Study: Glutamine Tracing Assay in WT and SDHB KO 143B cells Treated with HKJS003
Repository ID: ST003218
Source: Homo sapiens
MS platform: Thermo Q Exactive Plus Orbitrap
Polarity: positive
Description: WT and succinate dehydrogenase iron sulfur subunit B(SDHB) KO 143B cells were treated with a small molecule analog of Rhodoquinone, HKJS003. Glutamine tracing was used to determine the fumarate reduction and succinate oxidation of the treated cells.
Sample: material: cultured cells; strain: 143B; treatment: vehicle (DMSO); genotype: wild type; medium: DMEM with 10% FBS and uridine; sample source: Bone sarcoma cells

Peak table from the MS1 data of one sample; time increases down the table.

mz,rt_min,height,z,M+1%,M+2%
128.144,0.07,1.9e5,-,-,-
126.128,0.07,1.5e5,-,-,-
109.102,0.07,9.8e4,-,-,-
124.112,0.10,1.0e5,-,-,-
180.175,0.10,4.1e4,-,-,-
84.056,0.10,2.5e4,-,-,-
176.143,0.12,3.6e4,-,-,-
212.165,0.12,2.6e4,-,-,-
644.495,0.15,2.9e4,-,-,-
258.206,0.17,2.6e4,-,-,-
149.060,0.17,2.4e4,-,-,-
170.081,0.17,2.0e4,-,-,-
285.200,0.17,1.9e4,-,-,-
180.067,0.22,3.4e4,-,-,-
167.093,0.22,2.8e4,-,-,-
496.421,0.22,2.0e4,-,-,-
222.149,0.24,2.9e4,-,-,-
105.070,0.24,2.7e4,-,-,-
285.181,0.24,2.5e4,-,-,-
213.123,0.24,2.3e4,-,-,-
205.086,0.27,2.5e4,-,-,-
120.056,0.27,2.1e4,-,-,-
125.096,0.27,1.9e4,-,-,-
296.046,0.29,3.1e4,-,-,-
107.086,0.29,2.4e4,-,-,-
577.469,0.29,2.1e4,-,-,-
183.124,0.29,2.1e4,-,-,-
229.236,0.29,2.1e4,-,-,-
121.040,0.32,2.9e4,-,-,-
211.155,0.32,2.7e4,-,-,-
378.358,0.32,2.4e4,-,-,-
398.174,0.32,2.3e4,-,-,-
107.071,0.32,2.3e4,-,-,-
96.064,0.32,2.1e4,-,-,-
192.102,0.34,2.6e4,-,-,-
194.129,0.34,2.1e4,-,-,-
94.046,0.37,3.9e4,-,-,-
183.186,0.37,3.3e4,-,-,-
101.060,0.37,2.5e4,-,-,-
181.097,0.37,2.5e4,-,-,-
208.133,0.37,2.3e4,-,-,-
110.097,0.37,2.2e4,-,-,-
130.155,0.39,9.6e4,-,-,-
180.113,0.39,2.5e4,-,-,-
184.108,0.39,2.5e4,-,-,-
102.067,0.39,2.2e4,-,-,-
118.083,0.41,4.7e4,-,-,-
172.146,0.41,3.4e4,-,-,-
241.216,0.41,3.3e4,-,-,-
129.139,0.41,2.7e4,-,-,-
200.128,0.44,2.5e4,-,-,-
235.181,0.44,2.3e4,-,-,-
216.160,0.46,3.3e4,-,-,-
164.144,0.46,3.1e4,-,-,-
152.017,0.46,2.6e4,-,-,-
205.137,0.46,2.5e4,-,-,-
688.200,0.46,2.5e4,-,-,-
153.077,0.46,2.4e4,-,-,-
161.096,0.46,2.4e4,-,-,-
195.113,0.46,2.4e4,-,-,-
194.154,0.46,2.2e4,-,-,-
473.305,0.46,2.1e4,-,-,-
200.237,0.49,2.8e4,-,-,-
222.112,0.49,2.8e4,-,-,-
148.076,0.51,1.9e4,-,-,-
154.990,0.54,2.3e5,-,-,-
130.154,0.54,1.3e5,-,-,-
153.139,0.54,3.2e4,-,-,-
709.515,0.54,2.7e4,-,-,-
181.134,0.54,2.6e4,-,-,-
121.040,0.54,2.5e4,-,-,-
163.098,0.54,2.4e4,-,-,-
204.087,0.59,2.7e4,-,-,-
155.093,0.59,2.2e4,-,-,-
600.467,0.61,3.0e4,-,-,-
256.176,0.61,2.5e4,-,-,-
170.154,0.61,2.5e4,-,-,-
183.186,0.61,2.1e4,-,-,-
198.149,0.63,3.4e4,-,-,-
197.154,0.63,3.1e4,-,-,-
229.236,0.63,2.6e4,-,-,-
133.100,0.63,2.3e4,-,-,-
211.133,0.66,3.0e4,-,-,-
137.082,0.66,2.9e4,-,-,-
183.124,0.66,2.0e4,-,-,-
111.081,0.66,1.9e4,-,-,-
182.118,0.68,3.1e4,-,-,-
206.118,0.68,2.8e4,-,-,-
209.165,0.68,2.7e4,-,-,-
398.265,0.68,2.7e4,-,-,-
202.144,0.68,2.3e4,-,-,-
235.181,0.68,2.3e4,-,-,-
520.333,0.68,2.2e4,-,-,-
171.157,0.71,2.7e4,-,-,-
198.113,0.71,2.4e4,-,-,-
496.421,0.71,2.3e4,-,-,-
306.300,0.71,2.1e4,-,-,-
74.095,0.73,5.3e4,-,-,-
184.108,0.73,2.2e4,-,-,-
761.220,0.76,2.9e4,-,-,-
508.343,0.76,2.9e4,-,-,-
536.165,0.76,2.5e4,-,-,-
473.305,0.76,2.4e4,-,-,-
187.144,0.76,2.0e4,-,-,-
182.129,0.78,2.6e4,-,-,-
213.123,0.80,3.2e4,-,-,-
106.087,0.80,3.0e4,-,-,-
97.065,0.80,2.6e4,-,-,-
165.139,0.80,2.1e4,-,-,-
533.443,0.83,2.8e4,-,-,-
380.223,0.83,2.4e4,-,-,-
107.071,0.83,2.1e4,-,-,-
211.200,0.83,2.0e4,-,-,-
200.201,0.85,3.6e4,-,-,-
149.082,0.85,3.0e4,-,-,-
144.066,0.85,2.4e4,-,-,-
125.096,0.85,2.0e4,-,-,-
118.083,0.88,3.5e4,-,-,-
280.163,0.88,3.3e4,-,-,-
155.082,0.88,2.9e4,-,-,-
127.050,0.88,2.8e4,-,-,-
158.093,0.88,2.4e4,-,-,-
130.154,0.90,1.9e5,-,-,-
612.183,0.90,3.1e4,-,-,-
130.207,0.90,3.0e4,-,-,-
198.149,0.90,2.4e4,-,-,-
223.119,0.93,3.4e4,-,-,-
205.086,0.93,2.9e4,-,-,-
107.086,0.93,2.7e4,-,-,-
130.174,0.93,2.5e4,-,-,-
211.155,0.93,2.4e4,-,-,-
149.060,0.95,3.0e4,-,-,-
155.107,0.95,2.6e4,-,-,-
207.070,0.97,2.9e4,-,-,-
124.041,0.97,2.8e4,-,-,-
222.149,0.97,2.7e4,-,-,-
172.112,0.97,2.4e4,-,-,-
158.137,0.97,2.3e4,-,-,-
121.040,1.00,3.3e4,-,-,-
202.108,1.00,3.0e4,-,-,-
181.134,1.00,2.7e4,-,-,-
130.111,1.02,3.4e4,-,-,-
326.378,1.02,3.4e4,-,-,-
688.200,1.02,3.2e4,-,-,-
314.269,1.02,3.1e4,-,-,-
709.515,1.02,2.5e4,-,-,-
229.236,1.02,2.3e4,-,-,-
180.130,1.05,2.3e4,-,-,-
369.384,1.05,2.2e4,-,-,-
156.150,1.07,3.0e4,-,-,-
256.176,1.07,2.8e4,-,-,-
173.137,1.07,2.7e4,-,-,-
150.113,1.07,2.7e4,-,-,-
206.118,1.07,2.6e4,-,-,-
496.421,1.07,2.6e4,-,-,-
520.333,1.07,2.4e4,-,-,-
187.108,1.07,2.4e4,-,-,-
139.098,1.07,2.3e4,-,-,-
615.487,1.10,3.0e4,-,-,-
251.201,1.10,2.9e4,-,-,-
155.093,1.10,2.9e4,-,-,-
204.087,1.10,2.8e4,-,-,-
196.170,1.10,2.3e4,-,-,-
152.118,1.12,3.1e4,-,-,-
184.181,1.12,3.0e4,-,-,-
832.240,1.12,2.8e4,-,-,-
97.992,1.12,2.6e4,-,-,-
198.113,1.14,3.7e4,-,-,-
663.454,1.14,3.7e4,-,-,-
156.077,1.14,3.5e4,-,-,-
209.165,1.14,3.2e4,-,-,-
211.169,1.14,3.1e4,-,-,-
97.065,1.14,2.6e4,-,-,-
398.265,1.14,2.2e4,-,-,-
130.163,1.17,1.7e5,-,-,-
130.139,1.17,3.3e4,-,-,-
194.129,1.17,2.7e4,-,-,-
429.279,1.17,2.5e4,-,-,-
131.165,1.19,6.9e4,-,-,-
130.169,1.19,4.8e4,-,-,-
163.075,1.19,3.7e4,-,-,-
244.191,1.19,3.3e4,-,-,-
241.216,1.19,2.9e4,-,-,-
417.377,1.19,2.9e4,-,-,-
722.505,1.19,2.6e4,-,-,-
153.077,1.19,2.5e4,-,-,-
102.067,1.19,2.3e4,-,-,-
149.096,1.22,2.6e4,-,-,-
158.147,1.22,2.4e4,-,-,-
172.146,1.24,3.3e4,-,-,-
225.185,1.24,2.7e4,-,-,-
211.200,1.24,2.3e4,-,-,-
181.097,1.24,2.3e4,-,-,-
160.133,1.24,1.9e4,-,-,-
183.113,1.27,3.1e4,-,-,-
398.174,1.27,3.0e4,-,-,-
202.144,1.27,2.5e4,-,-,-
181.134,1.27,2.4e4,-,-,-
101.116,1.29,3.8e4,-,-,-
363.310,1.29,3.0e4,-,-,-
180.067,1.29,2.9e4,-,-,-
105.070,1.29,2.4e4,-,-,-
167.093,1.29,2.4e4,-,-,-
182.129,1.31,2.8e4,-,-,-
81.070,1.31,2.6e4,-,-,-
96.064,1.31,2.4e4,-,-,-
258.207,1.31,2.2e4,-,-,-
256.264,1.31,1.9e4,-,-,-
107.071,1.34,2.8e4,-,-,-
147.056,1.34,2.6e4,-,-,-
380.223,1.34,2.5e4,-,-,-
133.080,1.34,2.4e4,-,-,-
214.180,1.36,3.4e4,-,-,-
97.040,1.36,3.2e4,-,-,-
183.102,1.36,3.1e4,-,-,-
161.096,1.36,2.9e4,-,-,-
135.081,1.36,2.6e4,-,-,-
228.123,1.36,2.3e4,-,-,-
476.325,1.36,2.2e4,-,-,-
659.514,1.36,2.1e4,-,-,-
128.954,1.39,3.0e5,-,-,-
200.165,1.39,3.3e4,-,-,-
343.132,1.39,2.7e4,-,-,-
226.180,1.39,2.6e4,-,-,-
216.160,1.39,2.5e4,-,-,-
458.348,1.39,2.0e4,-,-,-
163.098,1.41,2.6e4,-,-,-
272.222,1.41,2.3e4,-,-,-
133.100,1.41,2.2e4,-,-,-
473.305,1.44,3.2e4,-,-,-
508.343,1.44,3.0e4,-,-,-
537.377,1.44,2.5e4,-,-,-
171.157,1.46,2.8e4,-,-,-
217.162,1.46,2.8e4,-,-,-
188.129,1.46,2.8e4,-,-,-
158.137,1.46,2.8e4,-,-,-
195.113,1.46,2.5e4,-,-,-
502.374,1.46,2.5e4,-,-,-
194.154,1.46,2.3e4,-,-,-
153.066,1.46,2.2e4,-,-,-
387.137,1.46,2.1e4,-,-,-
261.121,1.48,3.7e4,-,-,-
198.124,1.48,3.7e4,-,-,-
385.178,1.48,3.4e4,-,-,-
127.050,1.48,2.9e4,-,-,-
178.086,1.48,2.6e4,-,-,-
204.087,1.48,2.5e4,-,-,-
148.087,1.48,2.4e4,-,-,-
170.154,1.48,2.3e4,-,-,-
78.956,1.51,2.3e4,-,-,-
147.055,1.53,3.0e4,-,-,-
201.160,1.53,2.8e4,-,-,-
255.232,1.53,2.7e4,-,-,-
149.060,1.53,2.4e4,-,-,-
130.143,1.53,2.3e4,-,-,-
91.095,1.56,3.2e4,-,-,-
234.222,1.56,3.2e4,-,-,-
184.133,1.56,2.9e4,-,-,-
688.200,1.56,2.8e4,-,-,-
198.186,1.56,2.7e4,-,-,-
184.181,1.56,2.6e4,-,-,-
158.147,1.56,2.2e4,-,-,-
183.138,1.56,2.2e4,-,-,-
196.133,1.58,3.9e4,-,-,-
81.071,1.58,3.2e4,-,-,-
314.269,1.58,2.8e4,-,-,-
225.185,1.58,2.6e4,-,-,-
184.108,1.58,2.4e4,-,-,-
194.140,1.58,1.9e4,-,-,-
140.068,1.61,4.3e4,-,-,-
183.113,1.61,3.1e4,-,-,-
251.201,1.61,3.1e4,-,-,-
97.065,1.61,2.9e4,-,-,-
186.222,1.61,2.6e4,-,-,-
105.074,1.61,2.6e4,-,-,-
168.102,1.61,2.4e4,-,-,-
141.066,1.63,3.3e4,-,-,-
205.086,1.63,2.8e4,-,-,-
137.082,1.63,2.5e4,-,-,-
237.164,1.63,2.2e4,-,-,-
192.122,1.65,2.3e4,-,-,-
146.165,1.68,4.3e4,-,-,-
761.220,1.68,3.1e4,-,-,-
306.300,1.68,2.7e4,-,-,-
155.082,1.68,2.7e4,-,-,-
96.064,1.68,2.5e4,-,-,-
107.071,1.68,2.1e4,-,-,-
124.041,1.70,3.2e4,-,-,-
159.100,1.70,3.1e4,-,-,-
210.113,1.70,2.7e4,-,-,-
181.134,1.70,2.6e4,-,-,-
107.086,1.70,2.4e4,-,-,-
89.108,1.70,2.3e4,-,-,-
138.055,1.70,2.3e4,-,-,-
237.196,1.73,2.6e5,1,14,-
130.155,1.73,8.9e4,-,-,-
120.102,1.73,4.6e4,-,-,-
118.083,1.73,4.3e4,-,-,-
197.129,1.73,2.9e4,-,-,-
129.139,1.73,2.8e4,-,-,-
113.083,1.73,2.1e4,-,-,-
206.154,1.75,1.2e5,-,-,-
395.356,1.75,3.5e4,-,-,-
115.095,1.75,3.4e4,-,-,-
137.059,1.75,3.2e4,-,-,-
131.082,1.75,2.6e4,-,-,-
106.087,1.75,2.6e4,-,-,-
133.064,1.75,2.5e4,-,-,-
211.181,1.75,2.4e4,-,-,-
160.076,1.75,2.1e4,-,-,-
494.566,1.75,1.9e4,-,-,-
119.086,1.78,6.5e4,-,-,-
237.185,1.78,3.4e4,-,-,-
209.165,1.78,2.6e4,-,-,-
222.112,1.80,3.5e4,-,-,-
112.095,1.80,2.8e4,-,-,-
163.123,1.80,2.8e4,-,-,-
118.082,1.85,4.3e4,-,-,-
200.201,1.85,3.1e4,-,-,-
792.577,1.87,1.5e5,1,49,-
250.051,1.87,8.0e4,-,-,-
766.561,1.87,7.9e4,-,-,-
429.279,1.87,3.6e4,-,-,-
838.560,1.90,1.7e5,1,44,-
385.274,1.90,1.1e5,-,-,-
311.258,1.90,1.1e5,-,-,-
313.274,1.90,1.0e5,-,-,-
812.545,1.90,8.0e4,-,-,-
775.549,1.90,6.5e4,-,-,-
74.099,1.90,5.4e4,-,-,-
814.560,1.90,4.6e4,-,-,-
154.990,1.92,2.8e5,-,-,-
788.546,1.92,2.1e5,1,52,-
790.563,1.92,2.0e5,1,53,73
904.590,1.92,2.0e5,1,63,-
627.536,1.92,1.8e5,1,45,-
520.356,1.92,1.4e5,-,-,-
902.576,1.92,1.3e5,1,64,-
577.520,1.92,1.2e5,1,46,-
364.342,1.92,9.8e4,-,-,-
629.551,1.92,8.1e4,-,-,-
836.545,1.92,8.0e4,-,-,-
840.573,1.92,6.8e4,-,-,-
452.395,1.92,6.6e4,-,-,-
118.091,1.92,4.8e4,-,-,-
488.356,1.92,4.7e4,-,-,-
762.529,1.95,2.1e5,-,-,-
603.535,1.95,1.7e5,1,46,-
625.519,1.95,1.4e5,1,57,-
880.590,1.95,1.4e5,-,-,-
84.508,1.95,1.2e5,-,-,-
468.390,1.95,1.0e5,-,-,-
882.600,1.95,7.3e4,-,-,-
488.325,1.95,5.5e4,-,-,-
74.095,1.95,5.0e4,-,-,-
532.412,1.95,5.0e4,-,-,-
199.217,1.95,3.8e4,-,-,-
766.538,1.97,3.5e5,1,55,-
680.481,1.97,3.4e5,1,45,-
724.529,1.97,3.0e5,1,57,-
748.527,1.97,2.2e5,1,58,-
750.542,1.97,1.9e5,1,59,-
752.559,1.97,1.4e5,-,-,-
538.520,1.97,1.3e5,-,-,-
740.523,1.97,1.3e5,1,60,-
764.523,1.97,1.3e5,-,-,-
87.510,1.97,1.2e5,-,-,-
84.620,1.97,1.1e5,-,-,-
628.195,1.97,1.1e5,-,-,-
760.514,1.97,9.9e4,-,-,-
722.511,1.97,7.8e4,-,-,-
702.214,1.97,7.1e4,-,-,-
520.510,1.97,6.5e4,-,-,-
515.413,1.97,4.0e4,-,-,-
190.050,1.99,2.9e5,-,-,-
768.553,1.99,2.7e5,1,56,-
716.523,1.99,1.9e5,1,48,-
81.506,1.99,1.3e5,-,-,-
84.396,1.99,1.3e5,-,-,-
742.538,1.99,1.2e5,-,-,-
854.570,1.99,1.1e5,1,67,-
554.177,1.99,9.6e4,1,57,-
223.064,1.99,8.9e4,-,-,-
113.133,1.99,8.4e4,-,-,-
121.029,1.99,7.0e4,-,-,-
463.131,1.99,5.7e4,-,-,-
830.570,2.02,2.1e5,1,59,-
804.555,2.02,2.0e5,1,49,-
721.591,2.02,1.8e5,1,48,-
297.084,2.02,1.4e5,-,-,-
856.584,2.02,1.4e5,1,55,-
818.606,2.02,1.4e5,-,-,-
778.538,2.02,1.4e5,-,-,-
371.101,2.02,1.0e5,-,-,-
167.034,2.02,8.7e4,-,-,-
790.537,2.02,7.2e4,-,-,-
860.616,2.02,7.2e4,-,-,-
280.163,2.02,6.7e4,-,-,-
232.191,2.02,6.5e4,-,-,-
429.373,2.02,5.6e4,-,-,-
